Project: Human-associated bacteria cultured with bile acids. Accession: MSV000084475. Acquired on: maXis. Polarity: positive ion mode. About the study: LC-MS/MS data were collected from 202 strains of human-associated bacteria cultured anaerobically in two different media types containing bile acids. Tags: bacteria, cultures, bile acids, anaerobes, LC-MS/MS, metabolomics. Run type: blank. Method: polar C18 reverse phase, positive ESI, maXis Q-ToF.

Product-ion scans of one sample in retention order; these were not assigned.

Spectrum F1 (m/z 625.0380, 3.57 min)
> (331.9549, 1)
> (393.9677, 2)
> (413.9758, 1)
> (415.9709, 1)
> (455.9875, 3)
> (475.9937, 3)
> (477.9912, 4)
> (478.9910, 1)
> (540.0061, 13)
> (541.0121, 2)
> (558.0191, 4)
> (622.0287, 100)
> (623.0322, 17)

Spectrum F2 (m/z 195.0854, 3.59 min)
> (91.0537, 4)
> (93.0621, 9)
> (97.9339, 4)
> (98.9745, 4)
> (107.0492, 45)
> (108.0524, 6)
> (111.9366, 6)
> (122.9695, 3)
> (125.9824, 3)
> (134.9321, 3)
> (135.0444, 100)
> (136.0462, 9)
> (140.0999, 4)
> (141.9694, 5)
> (167.0532, 4)
> (167.0908, 7)
> (169.1355, 7)
> (170.9163, 6)
> (172.9519, 4)
> (182.0536, 9)
> (185.0292, 5)

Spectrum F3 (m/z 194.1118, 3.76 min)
> (91.0543, 11)
> (98.0622, 7)
> (105.0711, 10)
> (107.0484, 53)
> (107.9318, 8)
> (108.0514, 6)
> (118.9556, 10)
> (127.0728, 5)
> (128.9376, 6)
> (132.9241, 6)
> (135.0438, 100)
> (136.0488, 14)
> (145.0163, 5)
> (154.0703, 6)
> (156.9472, 5)
> (158.9357, 6)
> (163.0417, 8)
> (170.9125, 5)
> (174.0157, 4)
> (179.9438, 7)
> (183.9112, 6)
> (188.9240, 8)

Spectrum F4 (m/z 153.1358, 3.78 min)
> (77.9253, 7)
> (79.0541, 12)
> (80.0239, 9)
> (85.9467, 8)
> (96.0524, 6)
> (96.0805, 9)
> (97.0259, 7)
> (103.9548, 8)
> (113.0736, 9)
> (113.9702, 5)
> (123.0909, 11)
> (125.1091, 8)
> (153.1375, 100)

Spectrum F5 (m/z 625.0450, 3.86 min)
> (289.9430, 1)
> (331.9536, 3)
> (351.9585, 1)
> (393.9724, 3)
> (413.9786, 2)
> (415.9750, 2)
> (455.9891, 3)
> (475.9941, 3)
> (477.9875, 6)
> (540.0065, 15)
> (541.0107, 3)
> (558.0195, 3)
> (622.0287, 100)
> (623.0327, 18)

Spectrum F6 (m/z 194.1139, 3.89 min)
> (93.0541, 6)
> (98.0581, 6)
> (100.0217, 7)
> (106.9193, 7)
> (107.0491, 93)
> (107.9286, 6)
> (108.0592, 10)
> (119.9608, 6)
> (135.0438, 100)
> (136.8678, 4)
> (140.8628, 7)
> (147.9846, 7)
> (149.9309, 6)
> (154.8452, 7)
> (156.9770, 4)
> (162.8988, 7)
> (170.9393, 9)
> (194.1130, 13)

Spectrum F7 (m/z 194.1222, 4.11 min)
> (79.0549, 6)
> (81.9600, 5)
> (97.9912, 5)
> (107.0475, 50)
> (108.0539, 7)
> (109.0401, 6)
> (113.9407, 6)
> (119.0485, 6)
> (124.1126, 5)
> (135.0439, 100)
> (136.0460, 18)
> (140.9515, 4)
> (145.8973, 6)
> (149.0094, 4)
> (167.9154, 4)
> (171.0175, 5)
> (178.9166, 6)
> (179.1270, 7)
> (179.9109, 5)
> (180.9092, 6)
> (191.0566, 5)
> (194.1183, 11)

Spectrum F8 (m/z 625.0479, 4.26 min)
> (331.9538, 2)
> (333.9481, 1)
> (351.9594, 1)
> (393.9704, 5)
> (413.9815, 2)
> (415.9721, 3)
> (455.9897, 3)
> (475.9936, 4)
> (477.9876, 5)
> (478.9906, 1)
> (540.0066, 14)
> (541.0109, 2)
> (558.0189, 3)
> (622.0283, 100)
> (623.0321, 17)

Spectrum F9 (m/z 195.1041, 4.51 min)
> (91.0530, 5)
> (107.0485, 45)
> (116.9696, 4)
> (118.9230, 4)
> (135.0446, 100)
> (136.0465, 6)
> (149.0445, 3)
> (152.9532, 2)
> (158.9263, 5)
> (170.9096, 5)
> (180.0979, 6)

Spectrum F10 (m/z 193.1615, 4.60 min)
> (84.9577, 11)
> (107.0484, 75)
> (116.0024, 6)
> (131.0042, 7)
> (134.9565, 5)
> (135.0438, 100)
> (135.1030, 8)
> (149.9536, 9)
> (168.9420, 10)
> (169.9644, 10)
> (171.1438, 4)

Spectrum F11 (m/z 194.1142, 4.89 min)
> (84.9566, 8)
> (91.9039, 6)
> (95.0855, 7)
> (107.0485, 58)
> (109.1027, 5)
> (109.9244, 6)
> (111.9989, 7)
> (113.8752, 3)
> (118.9541, 4)
> (119.0842, 5)
> (123.0773, 4)
> (126.9666, 5)
> (130.0157, 5)
> (131.9500, 4)
> (135.0445, 100)
> (136.0464, 5)
> (145.1004, 5)
> (152.0228, 3)
> (162.0793, 5)
> (173.0133, 6)
> (178.9995, 4)
> (194.1156, 14)

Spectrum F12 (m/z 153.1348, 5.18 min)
> (82.0648, 12)
> (84.9562, 6)
> (90.9065, 16)
> (96.0801, 12)
> (100.0236, 12)
> (100.9424, 11)
> (112.0999, 11)
> (113.0429, 10)
> (124.9915, 16)
> (125.1055, 12)
> (138.1175, 9)
> (153.1374, 100)

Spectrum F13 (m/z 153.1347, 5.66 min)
> (80.0562, 73)
> (90.9071, 88)
> (91.9031, 48)
> (92.9007, 53)
> (96.0817, 60)
> (98.0593, 83)
> (118.9207, 88)
> (125.1134, 100)
> (133.9550, 65)
> (136.9912, 60)
> (151.0864, 45)

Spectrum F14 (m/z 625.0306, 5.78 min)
> (274.9322, 1)
> (289.9471, 1)
> (290.9302, 1)
> (331.9527, 3)
> (333.9500, 1)
> (351.9626, 1)
> (393.9743, 3)
> (413.9761, 2)
> (415.9677, 2)
> (455.9880, 3)
> (475.9949, 3)
> (477.9906, 8)
> (478.9903, 1)
> (540.0063, 14)
> (541.0056, 2)
> (558.0165, 6)
> (622.0286, 100)
> (623.0324, 16)

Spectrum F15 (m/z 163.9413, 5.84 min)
> (81.9384, 15)
> (84.9599, 100)
> (116.9848, 10)
> (120.0765, 10)
> (124.0986, 11)
> (137.1137, 8)
> (149.0440, 8)
> (162.0066, 8)

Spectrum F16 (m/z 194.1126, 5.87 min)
> (82.9320, 11)
> (84.9600, 9)
> (92.9457, 9)
> (95.0490, 9)
> (100.9372, 6)
> (104.0075, 4)
> (104.9640, 8)
> (105.0724, 13)
> (107.0492, 68)
> (108.0511, 13)
> (109.0556, 7)
> (114.9163, 5)
> (123.9622, 7)
> (125.0690, 8)
> (132.9166, 7)
> (135.0436, 100)
> (137.0706, 4)
> (137.9567, 5)
> (140.0721, 7)
> (143.0013, 8)
> (154.9386, 6)
> (174.8961, 6)

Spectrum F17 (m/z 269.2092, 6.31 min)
> (81.0692, 56)
> (105.0689, 21)
> (109.0299, 24)
> (114.9872, 20)
> (133.9769, 23)
> (184.2034, 29)
> (186.2253, 100)
> (187.2206, 18)
> (194.9281, 24)
> (204.8944, 22)
> (205.2536, 36)
> (221.0518, 20)
> (223.1467, 39)
> (223.9685, 12)
> (228.9269, 22)
> (231.0573, 18)
> (243.0857, 21)
> (267.1454, 30)
> (269.2108, 24)

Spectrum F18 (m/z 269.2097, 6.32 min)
> (80.9487, 68)
> (81.0686, 58)
> (109.0977, 74)
> (123.1046, 66)
> (184.2088, 55)
> (186.2286, 72)
> (189.0927, 63)
> (215.0679, 80)
> (215.9387, 58)
> (223.2190, 100)
> (255.1133, 69)
> (263.0890, 48)

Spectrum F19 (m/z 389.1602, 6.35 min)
> (91.0550, 23)
> (92.0593, 16)
> (152.9981, 9)
> (171.0144, 16)
> (172.9964, 12)
> (211.0235, 73)
> (212.0299, 23)
> (213.0240, 9)
> (229.0337, 95)
> (247.0479, 100)
> (248.0476, 41)
> (249.0403, 8)
> (253.9295, 7)
> (269.0471, 18)
> (279.0643, 7)
> (287.0548, 44)
> (288.0548, 17)
> (305.0653, 23)
> (306.0646, 18)
> (307.0462, 10)
> (323.0791, 61)
> (325.0761, 11)

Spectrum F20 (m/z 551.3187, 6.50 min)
> (145.0037, 9)
> (159.0009, 8)
> (162.9065, 9)
> (171.0374, 9)
> (184.8934, 8)
> (231.1004, 7)
> (249.1168, 11)
> (259.1139, 19)
> (287.0046, 10)
> (301.0555, 10)
> (345.2439, 11)
> (346.9723, 13)
> (351.2982, 9)
> (399.1716, 8)
> (433.6560, 17)
> (437.1782, 8)
> (439.2159, 10)
> (460.7296, 8)
> (487.3378, 8)
> (488.9772, 8)
> (493.2367, 8)
> (551.3181, 100)

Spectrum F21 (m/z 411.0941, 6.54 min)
> (83.0600, 12)
> (90.9761, 11)
> (130.0837, 6)
> (135.0832, 10)
> (172.9805, 9)
> (183.0648, 7)
> (184.0714, 10)
> (205.0071, 4)
> (223.0706, 14)
> (253.1662, 6)
> (255.0175, 8)
> (255.1016, 9)
> (255.1217, 8)
> (255.9320, 9)
> (258.0076, 9)
> (274.1521, 8)
> (302.1470, 7)
> (329.1633, 8)
> (335.1866, 8)
> (360.8458, 8)
> (411.0930, 100)

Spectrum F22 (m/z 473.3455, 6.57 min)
> (90.9493, 3)
> (115.9642, 3)
> (163.9137, 4)
> (183.9127, 3)
> (193.0802, 3)
> (197.9182, 3)
> (206.8976, 4)
> (217.0563, 2)
> (227.1978, 3)
> (235.9742, 3)
> (270.9776, 3)
> (293.1263, 3)
> (305.1619, 3)
> (353.8268, 3)
> (410.1755, 2)
> (427.6570, 5)
> (454.4011, 3)
> (456.3866, 3)
> (473.3458, 100)

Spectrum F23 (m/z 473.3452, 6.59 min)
> (80.9461, 5)
> (107.0890, 7)
> (121.0983, 4)
> (147.0004, 5)
> (167.9936, 5)
> (183.9184, 5)
> (186.0310, 5)
> (191.0486, 4)
> (204.9476, 5)
> (207.9847, 5)
> (227.2004, 5)
> (234.8955, 5)
> (251.1288, 4)
> (267.1200, 4)
> (269.2541, 6)
> (272.8714, 6)
> (297.0149, 5)
> (350.7674, 5)
> (368.7179, 7)
> (384.2262, 5)
> (453.3878, 6)
> (473.3437, 100)

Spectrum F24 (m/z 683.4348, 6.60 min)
> (158.0731, 8)
> (226.8819, 5)
> (229.0405, 7)
> (253.0754, 4)
> (260.9901, 8)
> (265.1406, 6)
> (267.0834, 4)
> (327.2915, 10)
> (368.1349, 5)
> (370.2581, 5)
> (386.9872, 8)
> (393.7119, 7)
> (412.1563, 5)
> (413.1732, 4)
> (455.3155, 4)
> (512.2174, 6)
> (523.3647, 10)
> (541.3327, 6)
> (544.1196, 5)
> (597.3256, 4)
> (641.7663, 4)
> (683.4362, 100)

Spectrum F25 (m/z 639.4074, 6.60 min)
> (115.9598, 5)
> (121.0990, 4)
> (122.0700, 5)
> (158.9843, 5)
> (182.0847, 5)
> (184.8891, 12)
> (213.0092, 5)
> (226.9464, 7)
> (265.2732, 4)
> (320.0256, 5)
> (343.2245, 6)
> (371.0796, 6)
> (401.6846, 6)
> (403.1955, 4)
> (423.0225, 5)
> (431.9988, 5)
> (434.2659, 5)
> (460.7104, 6)
> (493.9944, 9)
> (553.2929, 4)
> (563.1257, 7)
> (639.4094, 100)

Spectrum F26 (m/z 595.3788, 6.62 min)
> (98.0190, 5)
> (132.9961, 4)
> (140.0686, 5)
> (159.0461, 4)
> (214.9502, 6)
> (233.0213, 4)
> (266.9427, 5)
> (282.2563, 4)
> (322.9692, 6)
> (345.2450, 4)
> (382.1125, 4)
> (389.0682, 5)
> (389.1775, 5)
> (419.9469, 4)
> (424.0210, 4)
> (468.2691, 4)
> (477.2413, 4)
> (513.9599, 5)
> (579.5399, 4)
> (580.2496, 5)
> (592.4157, 7)
> (595.3826, 100)

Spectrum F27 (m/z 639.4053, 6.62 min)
> (80.9462, 9)
> (128.9510, 6)
> (149.0412, 6)
> (179.1242, 7)
> (209.1896, 6)
> (244.8510, 5)
> (264.9286, 6)
> (271.1529, 7)
> (307.0127, 7)
> (308.9168, 8)
> (323.2533, 6)
> (341.2667, 9)
> (409.8297, 12)
> (432.9996, 6)
> (476.0065, 9)
> (498.1460, 6)
> (523.6130, 5)
> (526.8398, 8)
> (636.3055, 9)
> (637.1128, 8)
> (637.4194, 6)
> (639.4088, 100)

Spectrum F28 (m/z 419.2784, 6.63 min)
> (145.0645, 7)
> (155.0670, 10)
> (179.1067, 8)
> (184.0750, 8)
> (184.8898, 11)
> (194.9728, 7)
> (205.0018, 7)
> (224.8863, 8)
> (247.9328, 10)
> (263.0635, 7)
> (265.2655, 8)
> (292.2310, 12)
> (345.9859, 10)
> (365.1055, 6)
> (391.1380, 6)
> (417.3159, 6)
> (419.2785, 100)

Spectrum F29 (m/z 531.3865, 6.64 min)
> (80.9447, 87)
> (95.0847, 56)
> (97.0459, 47)
> (156.0145, 35)
> (175.0069, 49)
> (184.8907, 49)
> (208.9409, 57)
> (226.9554, 40)
> (227.0577, 53)
> (232.0545, 96)
> (243.9277, 56)
> (266.1734, 65)
> (318.9352, 39)
> (332.0528, 44)
> (339.1859, 72)
> (395.2059, 50)
> (489.2690, 47)
> (498.7812, 29)
> (528.3756, 68)
> (529.3718, 100)

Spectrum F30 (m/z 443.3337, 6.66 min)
> (87.9755, 3)
> (88.0741, 3)
> (104.9912, 3)
> (105.0681, 3)
> (125.1212, 3)
> (140.9881, 3)
> (142.1221, 4)
> (179.1517, 4)
> (184.0714, 3)
> (185.0457, 4)
> (186.0854, 4)
> (252.9620, 3)
> (260.0100, 3)
> (268.1311, 3)
> (272.0313, 3)
> (274.1000, 3)
> (285.0055, 3)
> (302.0707, 3)
> (339.1196, 4)
> (348.1069, 5)
> (441.3312, 11)
> (443.3341, 100)

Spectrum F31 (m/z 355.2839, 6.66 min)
> (78.9829, 12)
> (80.0276, 8)
> (80.9976, 6)
> (96.9960, 15)
> (97.9962, 8)
> (101.0415, 11)
> (103.0212, 10)
> (110.0305, 6)
> (111.1171, 6)
> (115.0570, 10)
> (152.0746, 7)
> (161.1002, 6)
> (162.9411, 6)
> (169.1036, 11)
> (184.8860, 7)
> (190.0992, 7)
> (207.0995, 7)
> (212.8711, 6)
> (218.8713, 6)
> (353.1894, 7)
> (353.2631, 11)
> (355.2806, 100)

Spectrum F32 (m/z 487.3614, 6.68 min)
> (85.0126, 1)
> (108.9867, 1)
> (130.0237, 2)
> (137.9681, 1)
> (157.0195, 1)
> (228.2374, 1)
> (233.0970, 1)
> (238.0955, 1)
> (242.0913, 2)
> (254.8157, 1)
> (298.9886, 1)
> (323.2491, 1)
> (327.1592, 1)
> (333.1982, 1)
> (344.1316, 1)
> (413.0604, 1)
> (429.1944, 1)
> (430.3158, 1)
> (470.2908, 2)
> (480.8727, 1)
> (481.5726, 1)
> (487.3587, 100)

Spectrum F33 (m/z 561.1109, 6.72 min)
> (107.0460, 14)
> (123.0373, 12)
> (128.9501, 11)
> (140.0641, 13)
> (163.1143, 11)
> (170.9594, 10)
> (171.1017, 10)
> (250.1734, 12)
> (252.8729, 16)
> (296.1312, 15)
> (330.1797, 10)
> (339.9233, 10)
> (359.0260, 15)
> (360.0541, 13)
> (385.1505, 12)
> (471.2025, 15)
> (525.4980, 14)
> (559.1396, 14)
> (559.2339, 11)
> (559.3216, 12)
> (559.4166, 11)
> (561.1101, 100)

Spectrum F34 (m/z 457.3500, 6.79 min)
> (80.9478, 7)
> (84.0803, 6)
> (115.9603, 6)
> (135.0446, 5)
> (153.0873, 8)
> (171.0998, 15)
> (175.1455, 7)
> (180.1771, 5)
> (184.8968, 8)
> (198.9584, 6)
> (206.9614, 10)
> (212.2022, 29)
> (240.2334, 26)
> (256.2484, 6)
> (270.1011, 9)
> (273.0779, 7)
> (364.2223, 6)
> (365.8070, 5)
> (410.3238, 7)
> (411.1678, 7)
> (455.3251, 5)
> (457.3531, 100)

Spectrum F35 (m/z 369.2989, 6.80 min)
> (90.9755, 7)
> (133.0140, 8)
> (137.1295, 6)
> (154.9606, 9)
> (174.9848, 6)
> (184.8840, 6)
> (184.9885, 4)
> (191.0251, 10)
> (195.1004, 5)
> (197.0609, 19)
> (199.0022, 5)
> (209.0811, 6)
> (236.2405, 5)
> (237.0079, 7)
> (251.2042, 6)
> (267.0035, 4)
> (291.2613, 6)
> (293.2798, 7)
> (355.1808, 6)
> (365.3318, 5)
> (367.2902, 5)
> (369.2947, 100)

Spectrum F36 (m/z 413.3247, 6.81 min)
> (80.9445, 8)
> (85.0621, 10)
> (107.0443, 7)
> (119.0879, 10)
> (120.9894, 7)
> (121.1024, 7)
> (128.9534, 7)
> (135.0808, 8)
> (141.1261, 9)
> (177.0708, 6)
> (197.1884, 7)
> (210.1867, 7)
> (226.9501, 9)
> (231.0577, 6)
> (233.1477, 8)
> (238.2596, 7)
> (247.2446, 15)
> (311.2951, 9)
> (343.1396, 6)
> (373.2275, 7)
> (411.3111, 13)
> (413.3235, 100)

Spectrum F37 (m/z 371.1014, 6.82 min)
> (75.0415, 11)
> (97.0997, 9)
> (116.9731, 8)
> (125.0994, 14)
> (147.0685, 9)
> (199.0620, 9)
> (227.0234, 8)
> (266.9000, 12)
> (267.0025, 28)
> (267.9954, 17)
> (268.9818, 20)
> (269.0065, 12)
> (269.2739, 11)
> (281.0480, 29)
> (283.0609, 12)
> (285.0094, 100)
> (286.0066, 17)
> (287.0007, 17)
> (299.0619, 76)
> (355.0704, 9)
> (369.2608, 19)
> (369.2915, 24)

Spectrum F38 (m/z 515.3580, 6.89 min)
> (80.9474, 7)
> (109.1000, 9)
> (123.0382, 8)
> (184.8850, 8)
> (186.0840, 9)
> (193.0736, 7)
> (195.1354, 6)
> (243.9294, 8)
> (256.2614, 11)
> (277.1606, 9)
> (284.2554, 9)
> (310.9756, 8)
> (311.1438, 8)
> (315.7018, 7)
> (345.1260, 9)
> (429.3540, 10)
> (437.2113, 6)
> (451.3116, 6)
> (458.1651, 6)
> (510.0624, 6)
> (513.3447, 8)
> (515.3560, 100)

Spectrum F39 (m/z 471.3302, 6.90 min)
> (90.9731, 5)
> (113.0537, 4)
> (118.9610, 7)
> (137.1305, 6)
> (186.1126, 5)
> (200.9576, 5)
> (202.0341, 6)
> (209.9134, 8)
> (217.0628, 7)
> (230.1071, 5)
> (240.2472, 5)
> (241.2568, 5)
> (257.0861, 4)
> (290.0468, 4)
> (293.2242, 4)
> (314.1331, 7)
> (363.0072, 6)
> (445.2580, 5)
> (452.3682, 4)
> (469.3344, 6)
> (469.4713, 5)
> (471.3310, 100)

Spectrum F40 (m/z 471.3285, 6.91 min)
> (80.9433, 8)
> (146.9568, 6)
> (158.9956, 6)
> (167.1494, 11)
> (184.8872, 16)
> (187.9764, 9)
> (194.9788, 6)
> (205.9944, 10)
> (209.0554, 6)
> (230.2452, 6)
> (240.2233, 7)
> (284.8095, 7)
> (296.1486, 6)
> (318.2846, 7)
> (352.1841, 6)
> (373.0250, 7)
> (384.2973, 6)
> (387.1191, 7)
> (388.9912, 7)
> (427.2868, 9)
> (469.3232, 10)
> (471.3286, 100)

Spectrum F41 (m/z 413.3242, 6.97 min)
> (90.9762, 23)
> (119.0837, 9)
> (135.0451, 12)
> (158.9654, 6)
> (164.0761, 5)
> (167.1623, 8)
> (184.0739, 8)
> (188.0192, 12)
> (209.0784, 7)
> (242.8488, 6)
> (282.0097, 9)
> (283.1668, 7)
> (357.1908, 5)
> (370.2178, 6)
> (406.2599, 4)
> (411.2180, 6)
> (411.2897, 7)
> (413.3240, 100)

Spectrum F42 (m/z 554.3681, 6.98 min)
> (117.9610, 9)
> (136.0904, 10)
> (181.0680, 9)
> (184.0744, 8)
> (216.9261, 15)
> (231.9440, 10)
> (240.2321, 8)
> (256.1454, 11)
> (272.9451, 11)
> (283.2663, 41)
> (284.2662, 18)
> (300.0604, 9)
> (310.1151, 9)
> (311.2968, 51)
> (352.8938, 8)
> (354.2868, 12)
> (369.1982, 10)
> (407.2649, 11)
> (499.2477, 10)
> (551.6315, 37)
> (552.5449, 9)
> (554.3696, 100)

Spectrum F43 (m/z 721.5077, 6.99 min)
> (80.9460, 13)
> (109.0986, 9)
> (138.0580, 9)
> (146.9807, 10)
> (174.9490, 8)
> (184.0747, 100)
> (215.1416, 11)
> (218.9271, 9)
> (219.0285, 16)
> (292.3039, 10)
> (320.1539, 10)
> (326.8009, 8)
> (383.0005, 10)
> (413.3576, 8)
> (459.1859, 10)
> (502.4891, 9)
> (533.3685, 8)
> (542.4973, 14)
> (607.3094, 8)
> (717.9847, 11)
> (719.4099, 11)
> (721.5037, 82)

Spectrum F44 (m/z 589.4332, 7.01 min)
> (90.9781, 5)
> (109.1019, 6)
> (161.0591, 7)
> (169.1572, 6)
> (191.0650, 8)
> (200.9482, 11)
> (233.0833, 8)
> (248.9969, 9)
> (251.1282, 7)
> (252.8732, 6)
> (271.9929, 8)
> (318.9045, 13)
> (320.8577, 7)
> (333.2793, 6)
> (353.2770, 8)
> (429.3464, 6)
> (445.9873, 8)
> (509.0233, 10)
> (553.8580, 6)
> (567.8751, 7)
> (587.3960, 9)
> (589.4282, 100)

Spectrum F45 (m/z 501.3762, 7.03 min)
> (90.9769, 15)
> (95.0846, 3)
> (148.9810, 3)
> (156.9834, 3)
> (158.9629, 10)
> (162.0148, 3)
> (164.1119, 3)
> (182.8966, 3)
> (184.8888, 5)
> (214.9859, 3)
> (219.1730, 3)
> (226.9518, 14)
> (234.9148, 3)
> (240.2371, 7)
> (254.8532, 3)
> (271.8451, 3)
> (284.8402, 3)
> (335.1102, 3)
> (338.0283, 4)
> (449.2248, 3)
> (499.3497, 3)
> (501.3792, 100)
